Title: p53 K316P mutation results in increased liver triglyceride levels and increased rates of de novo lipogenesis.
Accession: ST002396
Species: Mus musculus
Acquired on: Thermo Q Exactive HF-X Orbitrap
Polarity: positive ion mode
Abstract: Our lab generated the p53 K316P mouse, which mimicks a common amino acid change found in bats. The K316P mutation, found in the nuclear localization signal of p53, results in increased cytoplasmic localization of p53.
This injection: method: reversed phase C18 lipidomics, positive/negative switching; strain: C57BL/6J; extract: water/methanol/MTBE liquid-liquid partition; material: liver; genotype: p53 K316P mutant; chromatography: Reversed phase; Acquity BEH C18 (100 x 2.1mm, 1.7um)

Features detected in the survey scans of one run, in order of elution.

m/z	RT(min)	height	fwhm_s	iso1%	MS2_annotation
647.5038	13.47	1.9e8	8	45
927.7436	13.47	1.8e8	7	62
949.7259	13.47	1.6e8	7	65
965.7006	13.47	3.9e7	7	60
898.7670	13.47	2.9e7	11	-
994.7859	13.51	1.3e8	8	76	C65H104NO6+
1425.9798	13.51	7.0e7	8	90
645.4875	13.51	3.6e7	8	53	C41H66NaO4+
968.7702	13.54	5.5e8	5	69	C63H98O6 [M+NH4]+
970.7840	13.54	4.3e8	8	-
830.7230	13.54	4.2e7	7	51	TG 49:4, C52H92O6 [M+NH4]+
1451.9959	13.56	4.5e8	8	88
1469.0226	13.56	1.9e8	8	85
602.5226	13.56	1.7e8	10	-
595.4722	13.56	1.4e8	7	40
1473.9773	13.56	7.0e7	10	92
882.7545	13.58	1.1e8	8	65	TG 53:6, C56H96O6 [M+NH4]+
1478.0113	13.58	1.1e8	8	84
627.5349	13.58	6.4e7	8	45
1495.0386	13.58	4.5e7	8	93
649.5190	13.61	1.1e8	8	46
929.7584	13.61	9.6e7	7	62
856.7392	13.61	6.2e7	11	58	TG 51:5, C54H94O6 [M+NH4]+
920.7704	13.63	3.6e9	7	65	C59H102NO6+
623.5035	13.63	3.1e8	12	45
903.7438	13.63	2.7e8	7	65
996.8008	13.63	1.3e8	10	67
906.7543	13.63	1.1e8	7	61
932.7702	13.63	6.4e7	8	59	C60H98O6 [M+NH4]+
949.7959	13.63	5.9e7	8	24
951.7389	13.63	5.0e7	16	61
941.7004	13.63	4.8e7	7	66
990.8491	13.63	3.0e7	7	80
925.7255	13.65	1.8e8	7	68
495.4410	13.65	1.1e8	5	36
740.6762	13.65	7.8e7	5	61
971.7897	13.67	3.0e8	7	93
818.7235	13.67	2.6e8	5	58
792.7078	13.67	6.1e7	5	53
521.4570	13.67	5.0e7	7	32
